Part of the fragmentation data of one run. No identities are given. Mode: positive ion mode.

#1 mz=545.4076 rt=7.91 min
117.0916, 1
175.1365, 1
233.0803, 1
255.1579, 1
337.1064, 13
338.1131, 3
389.2524, 1
487.3332, 1
543.3943, 2
545.4078, 100

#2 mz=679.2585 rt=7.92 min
184.0750, 2
337.1079, 48
338.1113, 10
365.1394, 100
366.1439, 20
677.4893, 63

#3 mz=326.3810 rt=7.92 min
186.2236, 22
187.2267, 6
215.0218, 3
326.3811, 100

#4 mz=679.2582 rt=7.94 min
337.1080, 48
338.1091, 8
365.1393, 100
366.1428, 19
367.1457, 3
677.4888, 52

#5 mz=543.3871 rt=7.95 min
89.0609, 30
117.0911, 49
133.0861, 37
313.2018, 20
337.1102, 100
371.2373, 22
389.2568, 25
447.2984, 36
505.3317, 25
541.3718, 26

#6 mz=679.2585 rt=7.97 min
184.0751, 2
337.1084, 51
338.1099, 10
365.1389, 100
366.1419, 21
367.1422, 3
677.4863, 23

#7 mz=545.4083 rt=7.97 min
117.0910, 1
133.0867, 1
233.0843, 2
263.0836, 1
337.1087, 13
338.1113, 3
389.2502, 1
447.2922, 1
505.3386, 1
545.4078, 100

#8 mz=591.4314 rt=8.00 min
411.3661, 100
412.3693, 30
413.3733, 5
429.3741, 4
589.4350, 35
591.4363, 2

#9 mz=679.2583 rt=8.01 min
337.1067, 49
338.1117, 7
365.1392, 100
366.1429, 19
367.1463, 2
677.4879, 70

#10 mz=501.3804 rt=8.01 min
133.0874, 1
316.1874, 1
411.3605, 1
499.3704, 1
501.3815, 100

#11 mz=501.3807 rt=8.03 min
315.1868, 2
499.3813, 2
501.3804, 100

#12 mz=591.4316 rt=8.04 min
133.0864, 2
165.0939, 2
289.2528, 2
337.1111, 2
411.3654, 100
412.3695, 33
413.3716, 3
429.3746, 4
589.4343, 91
591.4366, 9

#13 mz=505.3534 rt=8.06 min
101.0590, 2
107.0863, 2
156.0775, 2
337.1611, 3
377.2024, 3
502.3358, 3
502.3850, 16
503.3428, 2
503.3890, 4
505.3540, 100

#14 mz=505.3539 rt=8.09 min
101.0590, 2
502.3857, 44
503.3176, 2
503.3879, 18
505.3540, 100

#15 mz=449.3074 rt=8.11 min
149.0605, 3
389.3508, 4
447.2859, 4
449.3076, 100

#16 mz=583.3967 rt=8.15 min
117.0928, 2
133.0857, 1
233.1776, 2
267.1578, 2
337.1077, 2
389.2585, 2
580.3900, 3
580.8929, 2
581.4133, 3
583.3993, 100

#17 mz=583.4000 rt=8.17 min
175.1349, 2
267.1584, 2
337.1086, 3
389.2579, 2
483.3810, 2
505.3381, 2
580.3868, 5
580.8876, 2
581.4062, 2
583.3989, 100

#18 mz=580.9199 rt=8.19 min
99.0813, 29
117.0931, 100
227.1312, 32
233.1762, 28
265.1412, 27
267.1599, 61
337.1087, 29
389.2580, 40
447.2978, 35
505.3370, 41

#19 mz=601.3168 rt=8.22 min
179.0683, 11
259.0363, 13
315.0994, 33
316.1028, 4
471.1795, 8
499.2474, 10
501.2626, 4
527.2423, 14
545.2533, 16
601.3161, 100

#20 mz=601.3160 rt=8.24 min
179.0686, 14
259.0363, 16
315.0992, 40
316.1012, 6
471.1786, 11
499.2466, 12
527.2422, 18
545.2523, 17
546.2541, 5
601.3159, 100

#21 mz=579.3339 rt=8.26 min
162.9808, 8
180.9909, 49
199.0016, 9
219.0064, 9
235.0017, 38
237.0538, 8
244.9864, 20
262.9969, 100
264.0000, 8
319.0597, 14

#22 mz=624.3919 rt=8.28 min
262.9969, 3
393.9723, 2
477.9929, 3
540.0092, 10
558.0201, 3
622.0342, 100

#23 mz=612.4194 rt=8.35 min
117.0921, 3
180.9921, 3
279.2363, 2
337.1088, 2
389.1754, 3
563.3749, 2
609.3585, 4
609.4149, 4
610.3529, 3
612.4189, 100

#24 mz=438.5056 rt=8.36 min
109.1022, 5
123.1187, 4
133.1024, 5
145.1038, 4
149.1352, 3
187.1478, 3
205.1979, 4
271.2415, 3
423.3665, 4
438.5077, 100

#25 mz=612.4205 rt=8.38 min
117.0916, 2
175.1352, 2
269.1382, 3
283.2621, 3
315.1018, 3
389.2473, 2
563.3794, 2
609.3452, 3
609.4059, 3
612.4196, 100

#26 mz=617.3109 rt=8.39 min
259.0371, 14
269.1359, 18
315.0991, 27
389.1733, 17
475.9981, 16
477.9909, 23
540.0097, 64
558.0240, 22
613.9246, 16
617.3103, 100

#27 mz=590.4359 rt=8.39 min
87.0447, 15
117.0920, 19
157.1257, 7
166.1311, 7
175.1347, 22
337.1100, 9
379.2191, 7
397.2231, 9
587.4181, 100
588.4222, 40

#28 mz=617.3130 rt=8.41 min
269.1368, 18
315.1001, 40
389.1729, 22
475.9966, 15
477.9899, 16
540.0117, 65
558.0225, 19
561.2493, 16
613.9196, 13
617.3087, 100

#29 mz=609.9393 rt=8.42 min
117.0918, 100
175.1332, 63
331.2130, 68
337.1093, 79
365.1389, 47
371.2452, 42
447.2946, 46
505.3410, 66
563.3807, 58
607.4006, 43

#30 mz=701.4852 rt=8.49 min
309.2798, 2
310.2843, 2
311.2840, 2
337.1038, 1
365.1394, 7
401.2330, 1
699.4315, 2
699.4700, 2
701.4879, 100

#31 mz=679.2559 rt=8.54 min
337.1056, 49
338.1095, 11
365.1379, 100
366.1406, 24
367.1443, 3

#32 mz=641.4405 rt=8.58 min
117.0912, 4
157.1243, 1
175.1328, 4
313.2028, 1
325.1988, 9
337.1040, 8
338.1076, 1
638.4108, 1
639.4446, 2
641.4408, 100

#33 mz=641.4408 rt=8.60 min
117.0922, 2
175.1325, 2
325.1997, 5
326.1959, 2
337.1058, 3
447.2918, 2
505.3394, 2
563.3730, 1
621.4227, 2
641.4404, 100

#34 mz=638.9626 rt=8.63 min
117.0915, 59
175.1336, 60
233.1766, 32
303.1416, 48
325.1990, 92
337.1043, 100
389.2507, 44
447.2939, 46
505.3396, 32
621.4185, 35

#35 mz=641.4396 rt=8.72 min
115.0745, 4
157.1236, 4
305.1544, 4
325.1989, 25
326.2027, 7
337.1065, 23
638.3668, 4
639.4681, 6
641.4382, 100

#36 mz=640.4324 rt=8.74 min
115.0766, 6
305.1594, 5
325.1526, 4
325.2011, 11
337.1042, 16
338.1122, 3
637.4319, 3
637.4894, 6
638.3497, 4
640.4299, 100

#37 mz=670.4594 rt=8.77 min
117.0913, 4
175.1340, 3
365.1360, 2
389.2551, 3
447.2968, 3
563.3856, 3
667.4866, 3
668.4251, 2
668.5151, 3
670.4616, 100

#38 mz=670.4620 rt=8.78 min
117.0918, 2
175.1333, 3
186.1213, 1
313.2022, 2
365.1369, 3
389.2470, 2
447.2986, 2
505.3349, 2
667.5072, 4
670.4625, 100

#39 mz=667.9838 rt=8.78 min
117.0916, 100
175.1342, 100
186.1271, 32
337.1081, 52
351.1264, 32
365.1396, 57
447.2970, 90
505.3340, 50
563.3801, 35
665.4628, 46

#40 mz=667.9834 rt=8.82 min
117.0910, 100
175.1330, 51
186.1223, 59
233.1737, 53
331.2099, 43
389.2505, 74
447.2955, 72
505.3413, 45
563.3822, 74
621.4282, 62

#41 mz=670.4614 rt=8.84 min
117.0908, 3
175.1353, 2
233.1798, 1
389.2538, 3
407.2106, 2
447.2999, 3
505.3364, 3
563.3789, 3
621.4229, 2
670.4615, 100

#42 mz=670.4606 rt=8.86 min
117.0908, 3
175.1331, 2
313.1951, 2
337.1063, 2
389.2521, 3
407.2042, 3
447.2964, 3
505.3396, 2
563.3774, 2
670.4604, 100

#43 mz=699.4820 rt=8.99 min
117.0917, 4
175.1317, 2
184.0738, 30
186.1248, 3
233.1807, 3
311.2946, 2
337.1033, 3
389.2505, 3
447.2969, 4
699.4800, 100

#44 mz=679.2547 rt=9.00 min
117.0912, 4
337.1055, 52
338.1080, 9
339.1094, 2
365.1371, 100
366.1398, 25
367.1412, 3

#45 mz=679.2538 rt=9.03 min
108.0858, 5
115.0770, 2
117.0903, 5
175.1332, 4
233.1762, 2
337.1053, 49
338.1079, 10
365.1367, 100
366.1401, 20
367.1417, 4

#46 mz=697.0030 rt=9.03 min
117.0920, 83
157.1040, 73
175.1340, 96
186.1243, 46
389.2519, 83
447.2940, 100
505.3363, 85
563.3771, 54
621.4199, 64
679.4670, 61

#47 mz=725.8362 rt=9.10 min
117.0920, 12
184.0738, 8
380.2485, 8
409.2631, 9
496.3332, 8
496.8273, 10
505.3349, 9
679.4601, 8
723.3969, 10
725.8365, 100

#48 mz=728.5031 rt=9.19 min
117.0921, 4
389.2571, 3
447.2928, 3
505.3402, 3
725.4991, 30
725.8358, 39
726.1700, 25
726.5023, 12
726.8423, 4
728.5009, 100

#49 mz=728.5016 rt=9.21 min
117.0910, 3
175.1338, 4
389.2523, 3
447.2942, 3
725.5002, 19
725.8374, 22
726.1716, 18
726.5023, 9
726.8413, 4
728.5021, 100

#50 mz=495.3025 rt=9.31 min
494.5687, 24
495.3019, 100
495.5676, 10

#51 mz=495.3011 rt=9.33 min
381.8065, 5
495.3023, 100

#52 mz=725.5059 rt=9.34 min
117.0921, 11
361.2741, 21
409.2686, 11
447.2958, 9
496.3321, 8
505.3364, 8
563.3806, 9
679.4582, 10
723.3958, 13
725.5027, 100

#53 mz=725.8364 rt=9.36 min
117.0908, 8
361.2751, 15
380.2474, 6
438.2867, 6
447.2952, 6
467.3157, 8
505.3359, 6
679.4598, 7
723.3963, 6
725.8364, 100

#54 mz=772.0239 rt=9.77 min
87.0441, 8
117.0915, 12
157.1021, 7
157.1225, 6
447.3019, 8
505.3433, 5
563.3786, 5
768.8594, 7
770.5037, 9
772.0243, 100

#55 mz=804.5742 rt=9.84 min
117.0910, 100
175.1345, 79
233.1757, 48
389.2502, 56
447.2945, 90
505.3362, 76
563.3773, 70
621.4217, 66
679.4609, 56
737.5039, 48

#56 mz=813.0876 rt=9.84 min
117.0910, 86
157.1224, 43
175.1336, 89
389.2522, 86
447.2949, 98
505.3355, 82
563.3766, 87
621.4210, 89
679.4644, 100
795.5462, 50

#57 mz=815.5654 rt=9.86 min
117.0907, 5
186.1248, 4
389.2524, 4
447.2960, 5
505.3370, 6
563.3790, 4
621.4240, 5
679.4643, 4
737.5016, 3
815.5655, 100

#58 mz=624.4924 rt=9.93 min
455.9883, 2
475.9940, 2
477.9908, 4
540.0065, 11
558.0182, 3
622.0303, 100

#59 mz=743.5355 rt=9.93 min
117.0924, 78
175.1320, 56
380.2492, 76
409.2678, 66
447.2942, 100
467.3069, 93
496.3216, 63
563.3760, 64
621.4194, 61
737.4976, 71

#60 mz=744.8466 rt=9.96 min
117.0907, 12
389.2526, 9
438.2890, 13
447.2911, 11
467.3142, 9
505.3347, 11
563.3760, 9
621.4153, 9
679.4662, 10
744.8507, 100

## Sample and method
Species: Homo sapiens
Instrument: maXis
Preparation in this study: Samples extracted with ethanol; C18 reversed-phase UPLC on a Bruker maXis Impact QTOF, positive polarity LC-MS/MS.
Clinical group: healthy late preterm infant
Material: oral cavity swab
Method: C18 RP-UPLC maXis Impact positive mode
Tags: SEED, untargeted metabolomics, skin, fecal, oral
